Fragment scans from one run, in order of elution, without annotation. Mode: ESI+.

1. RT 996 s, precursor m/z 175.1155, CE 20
strong (>30%): 70.065

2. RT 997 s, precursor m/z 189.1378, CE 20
strong (>30%): 144.112 84.080
medium (5-30%): 130.085

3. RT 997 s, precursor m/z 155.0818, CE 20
strong (>30%): 110.072

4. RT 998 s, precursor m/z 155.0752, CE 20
strong (>30%): 110.071 98.975

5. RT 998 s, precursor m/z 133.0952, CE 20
strong (>30%): 70.065
medium (5-30%): 116.070

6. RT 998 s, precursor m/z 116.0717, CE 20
strong (>30%): 70.065
medium (5-30%): 116.070

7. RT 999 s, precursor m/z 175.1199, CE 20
strong (>30%): 70.066

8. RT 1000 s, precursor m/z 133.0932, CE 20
strong (>30%): 70.065
medium (5-30%): 116.071

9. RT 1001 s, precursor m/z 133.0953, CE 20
strong (>30%): 70.065
medium (5-30%): 116.070 71.069

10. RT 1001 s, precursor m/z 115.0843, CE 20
strong (>30%): 70.065
weak (<5%): 71.069

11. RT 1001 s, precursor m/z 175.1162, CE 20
strong (>30%): 70.065
medium (5-30%): 175.117

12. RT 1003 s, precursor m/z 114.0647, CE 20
strong (>30%): 70.065

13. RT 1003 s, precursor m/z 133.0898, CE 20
strong (>30%): 70.065
medium (5-30%): 116.070
weak (<5%): 71.069

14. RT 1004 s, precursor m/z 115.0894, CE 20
strong (>30%): 70.065

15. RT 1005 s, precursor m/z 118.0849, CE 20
strong (>30%): 118.086 70.065

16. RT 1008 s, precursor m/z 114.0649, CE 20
strong (>30%): 70.065

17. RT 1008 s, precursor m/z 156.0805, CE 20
strong (>30%): 110.071 98.976

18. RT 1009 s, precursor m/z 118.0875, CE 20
strong (>30%): 118.086 70.065

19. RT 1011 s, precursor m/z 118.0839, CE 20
strong (>30%): 118.085 70.065

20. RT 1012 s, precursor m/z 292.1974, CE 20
strong (>30%): 175.116 118.086

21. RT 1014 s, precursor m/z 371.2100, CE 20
strong (>30%): 197.099

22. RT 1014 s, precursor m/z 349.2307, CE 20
strong (>30%): 175.118

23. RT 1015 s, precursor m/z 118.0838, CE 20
strong (>30%): 118.086 70.065

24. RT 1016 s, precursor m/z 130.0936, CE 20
strong (>30%): 70.065
medium (5-30%): 116.070

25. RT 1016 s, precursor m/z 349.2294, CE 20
strong (>30%): 175.117
medium (5-30%): 176.119

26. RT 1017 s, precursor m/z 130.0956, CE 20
strong (>30%): 70.065
medium (5-30%): 116.070

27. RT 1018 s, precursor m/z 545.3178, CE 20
strong (>30%): 371.213 197.099

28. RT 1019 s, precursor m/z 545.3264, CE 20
strong (>30%): 371.214 197.100

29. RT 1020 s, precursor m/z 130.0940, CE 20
strong (>30%): 70.065
medium (5-30%): 130.096 71.049

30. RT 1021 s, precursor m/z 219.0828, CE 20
strong (>30%): 219.082 98.976

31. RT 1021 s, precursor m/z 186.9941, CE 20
strong (>30%): 104.993

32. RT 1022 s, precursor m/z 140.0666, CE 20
strong (>30%): 81.032

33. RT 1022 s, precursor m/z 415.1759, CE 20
strong (>30%): 415.178 219.082 104.993
medium (5-30%): 186.991

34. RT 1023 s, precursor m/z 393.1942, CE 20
strong (>30%): 219.081

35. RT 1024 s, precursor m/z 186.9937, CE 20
strong (>30%): 104.992

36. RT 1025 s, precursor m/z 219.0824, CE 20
strong (>30%): 219.081
medium (5-30%): 177.060 159.049 98.976

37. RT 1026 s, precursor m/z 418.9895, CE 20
strong (>30%): 268.997 254.983 186.993 104.992
medium (5-30%): 219.081 172.978 90.977

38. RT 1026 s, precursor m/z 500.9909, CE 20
strong (>30%): 418.990 268.998 254.982 186.994 104.993
medium (5-30%): 500.994 433.005 351.002 336.988 219.081 172.978
weak (<5%): 270.000 90.978

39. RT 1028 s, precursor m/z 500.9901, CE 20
strong (>30%): 418.989 268.998 254.982 186.994 104.992
medium (5-30%): 500.990 433.004 351.000 336.986 270.001 187.996 172.978 90.977

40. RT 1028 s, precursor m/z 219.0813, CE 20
strong (>30%): 219.082 159.049
medium (5-30%): 177.060 104.992 86.993

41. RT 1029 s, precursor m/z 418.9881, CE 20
strong (>30%): 268.998 254.982 186.994 104.993
medium (5-30%): 172.979 90.977

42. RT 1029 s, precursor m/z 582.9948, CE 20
strong (>30%): 433.005 268.998 186.993
medium (5-30%): 515.008 500.993 418.990 351.002 270.002 254.981 104.993
weak (<5%): 582.993 434.007 172.978

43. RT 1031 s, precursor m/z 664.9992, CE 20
strong (>30%): 515.009 500.991 433.006 268.998
medium (5-30%): 665.002 582.997 501.993 418.989 351.000 336.984 270.001 254.982 186.993 104.992

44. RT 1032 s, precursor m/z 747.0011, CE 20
strong (>30%): 582.999 515.010 500.993 433.006 418.991 268.998
medium (5-30%): 747.006 679.013 664.996 597.009 434.013 351.003 254.982 186.994

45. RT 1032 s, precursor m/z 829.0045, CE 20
strong (>30%): 829.004 664.997 515.007 500.991 433.006 418.989 268.997
medium (5-30%): 747.001 679.010 666.007 597.011 582.993 516.013 351.004

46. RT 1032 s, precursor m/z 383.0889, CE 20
strong (>30%): 219.082
medium (5-30%): 301.085 268.999 220.085 186.993 159.049 104.992
weak (<5%): 254.980 177.061

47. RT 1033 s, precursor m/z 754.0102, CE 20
strong (>30%): 515.007 500.993 433.005 268.997
medium (5-30%): 679.011 664.995 597.010 582.996 516.009 434.010 418.989 351.003 254.982 186.992

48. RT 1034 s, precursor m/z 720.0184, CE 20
strong (>30%): 515.007 433.005 268.997
medium (5-30%): 679.016 597.012 516.011 434.009 351.001 269.999 186.994 104.993

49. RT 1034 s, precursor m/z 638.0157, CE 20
strong (>30%): 515.007 433.004 268.998
medium (5-30%): 597.011 516.013 434.010 351.002 270.003 186.993 104.993

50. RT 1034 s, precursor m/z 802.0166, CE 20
strong (>30%): 597.009 515.008 433.005 268.997
medium (5-30%): 761.015 679.009 516.011 434.006 351.001 186.994

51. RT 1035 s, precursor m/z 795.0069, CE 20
strong (>30%): 597.015 515.010 500.991 433.004 268.998
medium (5-30%): 761.014 747.007 679.012 582.998 516.013 418.991 383.088 351.002 104.992

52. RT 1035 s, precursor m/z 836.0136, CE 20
strong (>30%): 597.009 515.006 500.994 433.004 268.998
medium (5-30%): 828.995 761.020 679.014 664.998 582.998 516.011 418.991 351.002 186.993

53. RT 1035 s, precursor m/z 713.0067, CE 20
strong (>30%): 515.009 433.005 268.998
medium (5-30%): 679.015 597.012 547.090 516.011 500.993 418.989 383.087 351.001 270.003 254.982 186.993

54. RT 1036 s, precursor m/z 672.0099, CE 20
strong (>30%): 515.009 433.005 268.998
medium (5-30%): 664.995 597.014 582.997 516.017 500.994 434.007 418.989 351.001 254.983 186.994 104.992

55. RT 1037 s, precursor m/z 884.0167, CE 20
strong (>30%): 679.015 597.009 515.008 433.006 268.997
medium (5-30%): 843.022 761.023 680.017 598.016 516.013 351.003

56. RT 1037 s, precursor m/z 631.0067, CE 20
strong (>30%): 515.007 433.005 268.998
medium (5-30%): 597.016 582.994 500.991 418.990 383.088 351.003 270.000 254.983 219.082 186.994 104.993

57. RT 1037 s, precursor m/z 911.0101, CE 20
strong (>30%): 911.008 747.006 597.012 582.995 515.008 500.993 433.004 268.999
medium (5-30%): 829.000 679.018 665.006 516.010 418.991

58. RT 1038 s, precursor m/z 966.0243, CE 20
strong (>30%): 843.021 679.015 597.012 515.007 433.006
medium (5-30%): 925.022 761.016 516.013 268.997

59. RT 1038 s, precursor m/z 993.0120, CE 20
strong (>30%): 993.013 829.002 679.013 664.997 597.016 515.006
medium (5-30%): 843.011 747.005 582.988 500.995 433.000 268.997

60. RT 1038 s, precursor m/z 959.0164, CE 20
strong (>30%): 679.014 597.012 515.008 433.004 268.997
medium (5-30%): 843.019 761.018 516.014 500.987

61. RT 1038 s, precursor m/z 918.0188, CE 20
strong (>30%): 679.013 597.011 515.006 433.006 268.998
medium (5-30%): 843.022 829.001 761.023 747.002 665.000 582.995 516.010 500.989

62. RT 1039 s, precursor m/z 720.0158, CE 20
strong (>30%): 515.008 433.005 268.998
medium (5-30%): 679.013 597.010 516.010 434.010 351.002 270.002 186.994 104.993
weak (<5%): 680.013 598.014

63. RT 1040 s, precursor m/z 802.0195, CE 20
strong (>30%): 597.011 515.009 433.005 268.998
medium (5-30%): 761.012 680.023 679.016 598.011 517.014 516.010 434.007 351.002 186.994
weak (<5%): 270.001

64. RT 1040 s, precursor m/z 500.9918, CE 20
strong (>30%): 418.988 268.998 254.982 186.994 104.992
medium (5-30%): 500.993 433.004 351.001 336.985 172.978
weak (<5%): 270.001

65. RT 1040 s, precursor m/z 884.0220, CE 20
strong (>30%): 679.011 597.010 515.007 433.006 268.997
medium (5-30%): 843.018 762.018 761.017 680.018 598.016 516.009 434.006 351.002 186.993

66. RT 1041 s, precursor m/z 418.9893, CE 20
strong (>30%): 268.998 254.982 186.994 104.992
medium (5-30%): 172.978 90.976

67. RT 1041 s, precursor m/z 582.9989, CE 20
strong (>30%): 433.005 418.990 268.997 254.982 186.993
medium (5-30%): 515.006 500.992 351.001 270.000 172.978 104.993
weak (<5%): 582.995 419.994

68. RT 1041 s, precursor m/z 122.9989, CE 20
strong (>30%): 81.031

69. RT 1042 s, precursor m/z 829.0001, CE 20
strong (>30%): 829.005 664.999 515.008 500.992 433.005 418.989 268.998
medium (5-30%): 746.998 679.014 666.001 597.012 582.997 516.011 351.004

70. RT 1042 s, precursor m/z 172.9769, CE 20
strong (>30%): 104.992 90.977 70.065
medium (5-30%): 158.091 130.097 116.070

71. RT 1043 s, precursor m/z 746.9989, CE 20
strong (>30%): 747.004 582.996 515.008 500.992 433.005 418.990 268.998
medium (5-30%): 665.001 597.011 434.006 351.004 336.987 254.982 186.993

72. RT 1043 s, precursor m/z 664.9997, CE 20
strong (>30%): 515.008 500.992 433.004 418.988 268.998
medium (5-30%): 664.998 582.997 516.013 501.994 351.001 270.002 254.981 186.993 104.992

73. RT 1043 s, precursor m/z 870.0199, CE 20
strong (>30%): 597.010 515.009 433.004 268.997
medium (5-30%): 843.022 829.005 761.023 679.014 516.008 500.993 418.987

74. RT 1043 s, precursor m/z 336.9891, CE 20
strong (>30%): 186.994 104.992
medium (5-30%): 268.998 254.982 172.978 90.977

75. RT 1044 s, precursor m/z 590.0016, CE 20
strong (>30%): 433.005 268.998 186.993
medium (5-30%): 582.995 516.011 515.009 500.992 418.988 351.001 270.000 254.982 104.993
weak (<5%): 434.008

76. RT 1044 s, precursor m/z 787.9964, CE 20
strong (>30%): 597.011 515.007 433.003 268.998
medium (5-30%): 761.014 679.012 582.989 516.013 500.990 434.008 351.002 270.002 186.993 104.992

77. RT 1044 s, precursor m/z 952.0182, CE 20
strong (>30%): 679.018 597.014 515.007 433.007 268.998
medium (5-30%): 843.020 761.014 500.993

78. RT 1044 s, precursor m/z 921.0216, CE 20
strong (>30%): 679.013 597.010 515.007 433.004
medium (5-30%): 844.026 843.020 761.018 680.012 598.012 516.009 500.995 351.000 268.997
weak (<5%): 434.008

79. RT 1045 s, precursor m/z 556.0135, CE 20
strong (>30%): 515.007 433.004 268.997 186.993 104.992
medium (5-30%): 434.007 351.001 270.000
weak (<5%): 516.012

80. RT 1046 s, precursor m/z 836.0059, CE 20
strong (>30%): 515.006 433.005 268.998
medium (5-30%): 829.001 761.011 747.007 679.016 664.998 597.009 582.994 516.009 500.992 418.989 351.002

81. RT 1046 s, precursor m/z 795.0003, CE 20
strong (>30%): 515.008 433.005 268.998
medium (5-30%): 761.015 746.999 679.015 665.001 597.011 582.998 516.013 500.994 418.991 351.002 186.995

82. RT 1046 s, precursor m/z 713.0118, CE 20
strong (>30%): 515.007 433.005 268.998
medium (5-30%): 679.016 664.998 597.013 582.998 500.991 434.011 418.988 351.002 254.981 186.994 104.993

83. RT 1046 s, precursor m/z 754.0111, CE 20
strong (>30%): 515.009 433.005 268.998
medium (5-30%): 679.016 665.000 597.008 582.997 516.012 500.991 418.989 351.001 254.982 186.994 104.992

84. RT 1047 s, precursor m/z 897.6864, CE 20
strong (>30%): 679.016 597.009 515.009 433.005 268.998
medium (5-30%): 843.023 761.008

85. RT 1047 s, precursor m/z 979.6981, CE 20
strong (>30%): 597.010 515.007 433.005 268.997
medium (5-30%): 843.021 761.015 679.016 516.009

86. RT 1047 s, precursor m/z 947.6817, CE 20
strong (>30%): 679.017 597.015 515.010 433.006 268.998
medium (5-30%): 925.022 843.012 761.010 664.995 582.991 516.015 500.992

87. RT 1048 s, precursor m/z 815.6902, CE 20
strong (>30%): 679.015 597.009 515.007 433.004 268.998
medium (5-30%): 761.015 516.013 500.993 434.006 351.000

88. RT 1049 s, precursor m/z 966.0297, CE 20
strong (>30%): 843.020 761.015 679.016 597.009 515.008 433.004
medium (5-30%): 966.026 926.025 925.027 844.024 762.013 680.016 516.012 268.997

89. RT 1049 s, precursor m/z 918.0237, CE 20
strong (>30%): 679.014 597.011 515.007 433.006 268.998
medium (5-30%): 843.018 829.001 761.015 747.005 664.997 582.994 516.009 500.992 351.000

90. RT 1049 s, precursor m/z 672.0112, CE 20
strong (>30%): 515.007 433.004 268.998
medium (5-30%): 664.997 597.012 582.991 516.013 500.992 434.008 418.990 351.002 254.981 186.994 104.992

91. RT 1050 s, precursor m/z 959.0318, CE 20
strong (>30%): 761.022 679.016 597.012 515.010 433.007 268.999
medium (5-30%): 925.028 910.996 843.023 829.003 747.007 664.997 500.996 351.002

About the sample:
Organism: Homo sapiens
Mass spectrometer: Bruker Impact II QqTOF
This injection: material: serum; clinical group: compensated NAFLD-related cirrhosis; method: HILIC; SeQuant ZIC-pHILIC Column; Bruker Impact II QqTOF; chromatography: HILIC; SeQuant ZIC-pHILIC Column
Title: Cirrhosis-related metabolomics study
